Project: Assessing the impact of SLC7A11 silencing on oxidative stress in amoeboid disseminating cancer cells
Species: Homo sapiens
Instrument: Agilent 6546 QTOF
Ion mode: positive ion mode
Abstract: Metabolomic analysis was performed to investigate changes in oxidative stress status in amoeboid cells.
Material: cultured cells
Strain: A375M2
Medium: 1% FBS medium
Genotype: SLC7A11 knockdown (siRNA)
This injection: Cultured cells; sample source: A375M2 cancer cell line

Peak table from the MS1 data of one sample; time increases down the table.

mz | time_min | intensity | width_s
947.765 | 10.47 | 7.2e3 | 17
1238.918 | 10.47 | 6.8e3 | 14
1152.356 | 10.47 | 6.7e3 | 9
1067.255 | 10.47 | 6.6e3 | 11
1141.498 | 10.47 | 6.5e3 | 17
1163.077 | 10.47 | 6.5e3 | 8
1175.710 | 10.47 | 6.3e3 | 8
1252.537 | 10.47 | 6.0e3 | 5
1074.001 | 10.49 | 2.5e4 | 9
1152.147 | 10.49 | 1.0e4 | 9
1065.327 | 10.49 | 8.8e3 | 13
1017.751 | 10.49 | 8.6e3 | 11
1097.327 | 10.49 | 7.8e3 | 7
1017.998 | 10.49 | 7.7e3 | 13
1239.233 | 10.49 | 7.3e3 | 12
1085.676 | 10.49 | 7.1e3 | 10
1085.864 | 10.49 | 7.0e3 | 13
1087.130 | 10.49 | 7.0e3 | 8
1065.412 | 10.49 | 6.6e3 | 7
1006.810 | 10.50 | 1.6e4 | 10
1074.201 | 10.50 | 1.3e4 | 11
1017.872 | 10.50 | 9.7e3 | 10
1065.252 | 10.50 | 9.7e3 | 8
978.723 | 10.50 | 9.6e3 | 5
1073.600 | 10.50 | 9.5e3 | 7
171.111 | 10.50 | 8.8e3 | 4
947.644 | 10.50 | 8.1e3 | 9
1163.293 | 10.50 | 7.7e3 | 12
1067.329 | 10.50 | 7.4e3 | 10
978.472 | 10.50 | 7.2e3 | 6
976.880 | 10.50 | 6.8e3 | 6
982.131 | 10.50 | 6.6e3 | 4
980.381 | 10.50 | 6.3e3 | 4
1067.238 | 10.50 | 6.0e3 | 7
1075.399 | 10.50 | 5.9e3 | 8
296.158 | 10.52 | 1.1e4 | 7
1085.597 | 10.52 | 1.1e4 | 10
976.722 | 10.52 | 1.0e4 | 5
166.046 | 10.52 | 9.9e3 | 7
1063.516 | 10.52 | 8.0e3 | 4
978.554 | 10.52 | 7.9e3 | 5
1074.327 | 10.52 | 7.3e3 | 12
975.059 | 10.52 | 7.0e3 | 5
1014.757 | 10.54 | 6.5e3 | 8
1014.694 | 10.54 | 6.4e3 | 8
1159.647 | 10.54 | 6.3e3 | 11
1159.500 | 10.54 | 5.7e3 | 9
1082.397 | 10.54 | 5.7e3 | 8
302.890 | 10.54 | 5.6e3 | 23
1073.806 | 10.55 | 9.7e3 | 13
118.946 | 10.55 | 6.3e3 | 27
1082.203 | 10.55 | 5.7e3 | 10
1074.600 | 10.55 | 5.4e3 | 8
195.111 | 10.57 | 8.0e3 | 10
1082.337 | 10.57 | 7.2e3 | 5
1006.887 | 10.57 | 5.7e3 | 15
384.202 | 10.59 | 2.4e4 | 5
745.413 | 10.59 | 2.0e4 | 5
176.979 | 10.59 | 5.6e3 | 28
1076.589 | 10.59 | 5.5e3 | 7
214.926 | 10.62 | 1.5e4 | 9
269.111 | 10.64 | 7.2e3 | 9
175.033 | 10.64 | 6.6e3 | 7
655.235 | 10.64 | 5.5e3 | 5
406.215 | 10.69 | 1.4e4 | 5
789.438 | 10.69 | 7.8e3 | 5
701.489 | 10.69 | 5.6e3 | 4
327.117 | 10.72 | 1.1e4 | 14
214.926 | 10.74 | 1.4e4 | 5
291.093 | 10.75 | 1.8e4 | 6
127.085 | 10.75 | 1.6e4 | 6
295.095 | 10.75 | 6.6e3 | 4
355.061 | 10.77 | 2.8e4 | 6
251.101 | 10.77 | 2.5e4 | 4
301.111 | 10.77 | 1.6e4 | 6
471.057 | 10.77 | 1.5e4 | 5
113.070 | 10.77 | 1.4e4 | 6
613.290 | 10.77 | 9.7e3 | 4
574.280 | 10.77 | 9.1e3 | 4
229.153 | 10.77 | 8.0e3 | 5
334.114 | 10.77 | 8.0e3 | 5
144.064 | 10.77 | 7.5e3 | 5
416.083 | 10.77 | 6.6e3 | 13
396.892 | 10.77 | 6.6e3 | 65
586.028 | 10.77 | 6.3e3 | 13
493.039 | 10.77 | 6.3e3 | 4
396.099 | 10.77 | 5.7e3 | 10
143.080 | 10.77 | 5.4e3 | 5
230.046 | 10.79 | 2.5e4 | 13
265.102 | 10.79 | 1.0e4 | 13
996.394 | 10.79 | 7.8e3 | 8
428.227 | 10.79 | 7.6e3 | 4
249.155 | 10.79 | 6.9e3 | 30
897.053 | 10.79 | 5.7e3 | 12
815.323 | 10.79 | 5.6e3 | 6
196.915 | 10.80 | 1.1e4 | 16
896.957 | 10.80 | 6.3e3 | 12
374.914 | 10.82 | 7.2e3 | 31
260.184 | 10.85 | 1.8e4 | 5
273.083 | 10.85 | 6.7e3 | 4
214.926 | 10.92 | 1.3e4 | 7
315.093 | 10.92 | 8.4e3 | 4
992.589 | 10.92 | 7.6e3 | 6
968.634 | 10.94 | 9.1e3 | 11
1022.333 | 10.94 | 7.8e3 | 14
921.845 | 10.94 | 7.1e3 | 14
1082.194 | 10.94 | 6.5e3 | 10
440.858 | 10.94 | 6.2e3 | 76
1024.623 | 10.94 | 6.1e3 | 7
860.318 | 10.94 | 5.7e3 | 4
300.335 | 10.95 | 2.4e4 | 8
301.111 | 10.95 | 2.3e4 | 6
701.487 | 10.95 | 2.1e4 | 5
101.070 | 10.95 | 1.9e4 | 6
115.086 | 10.95 | 1.6e4 | 5
574.280 | 10.95 | 1.4e4 | 4
209.090 | 10.95 | 1.3e4 | 5
1022.221 | 10.95 | 1.2e4 | 15
471.056 | 10.95 | 1.0e4 | 4
1082.237 | 10.95 | 1.0e4 | 10
968.268 | 10.95 | 9.8e3 | 5
112.111 | 10.95 | 8.7e3 | 4
921.699 | 10.95 | 8.6e3 | 8
876.442 | 10.95 | 8.5e3 | 6
921.767 | 10.95 | 8.5e3 | 12
1084.467 | 10.95 | 8.0e3 | 6
920.208 | 10.95 | 7.8e3 | 8
920.247 | 10.95 | 7.8e3 | 7
876.200 | 10.95 | 7.6e3 | 9
985.883 | 10.95 | 7.0e3 | 4
1022.470 | 10.95 | 6.7e3 | 10
860.390 | 10.95 | 6.6e3 | 6
992.601 | 10.95 | 6.3e3 | 9
837.459 | 10.95 | 6.2e3 | 5
920.150 | 10.97 | 1.3e4 | 16
1022.060 | 10.97 | 1.2e4 | 12
1023.389 | 10.97 | 1.1e4 | 6
968.479 | 10.97 | 1.0e4 | 17
920.056 | 10.97 | 1.0e4 | 15
920.119 | 10.97 | 1.0e4 | 8
1022.112 | 10.97 | 9.9e3 | 16
968.530 | 10.97 | 9.7e3 | 15
1082.296 | 10.97 | 9.0e3 | 15
1023.333 | 10.97 | 8.8e3 | 5
1082.418 | 10.97 | 8.2e3 | 6
969.581 | 10.97 | 7.6e3 | 11
1084.169 | 10.97 | 7.5e3 | 5
970.792 | 10.97 | 7.4e3 | 23
1082.469 | 10.97 | 6.9e3 | 8
1022.453 | 10.97 | 6.7e3 | 14
920.353 | 10.97 | 6.6e3 | 9
968.227 | 10.97 | 6.4e3 | 5
1028.941 | 10.97 | 6.3e3 | 13
1023.510 | 10.97 | 6.1e3 | 10
919.954 | 10.99 | 1.2e4 | 14
683.228 | 10.99 | 1.2e4 | 19
1022.170 | 10.99 | 1.1e4 | 10
968.421 | 10.99 | 9.8e3 | 7
1021.946 | 10.99 | 9.5e3 | 11
1083.534 | 10.99 | 9.5e3 | 6
1022.232 | 10.99 | 9.2e3 | 20
876.247 | 10.99 | 9.0e3 | 10
920.103 | 10.99 | 8.9e3 | 16
1022.389 | 10.99 | 8.7e3 | 16
1031.724 | 10.99 | 8.5e3 | 8
877.435 | 10.99 | 8.3e3 | 4
1022.344 | 10.99 | 8.3e3 | 9
920.000 | 10.99 | 8.3e3 | 9
1082.117 | 10.99 | 8.1e3 | 9
922.057 | 10.99 | 8.0e3 | 5
836.553 | 10.99 | 7.9e3 | 5
1023.445 | 10.99 | 7.5e3 | 8
977.630 | 10.99 | 7.2e3 | 8
968.329 | 10.99 | 7.2e3 | 8
1008.387 | 10.99 | 7.1e3 | 4
1031.955 | 10.99 | 6.3e3 | 6
968.802 | 10.99 | 6.1e3 | 5
977.786 | 10.99 | 6.1e3 | 7
1022.002 | 11.00 | 1.2e4 | 14
968.315 | 11.00 | 1.1e4 | 16
326.130 | 11.00 | 1.1e4 | 5
968.431 | 11.00 | 9.1e3 | 11
876.383 | 11.00 | 8.9e3 | 9
876.297 | 11.00 | 8.8e3 | 5
920.012 | 11.00 | 8.5e3 | 11
1011.975 | 11.00 | 7.9e3 | 5
1100.063 | 11.00 | 7.5e3 | 6
1032.055 | 11.00 | 7.3e3 | 8
1010.054 | 11.00 | 6.8e3 | 6
969.730 | 11.00 | 6.3e3 | 8
1022.080 | 11.00 | 6.1e3 | 13
1031.784 | 11.00 | 6.0e3 | 6
1030.223 | 11.00 | 6.0e3 | 10
968.372 | 11.02 | 1.1e4 | 7
1099.877 | 11.02 | 9.7e3 | 8
1082.356 | 11.02 | 8.4e3 | 10
1006.553 | 11.02 | 8.1e3 | 4
1082.053 | 11.02 | 7.2e3 | 5
926.253 | 11.02 | 7.1e3 | 9
1008.478 | 11.02 | 7.0e3 | 7
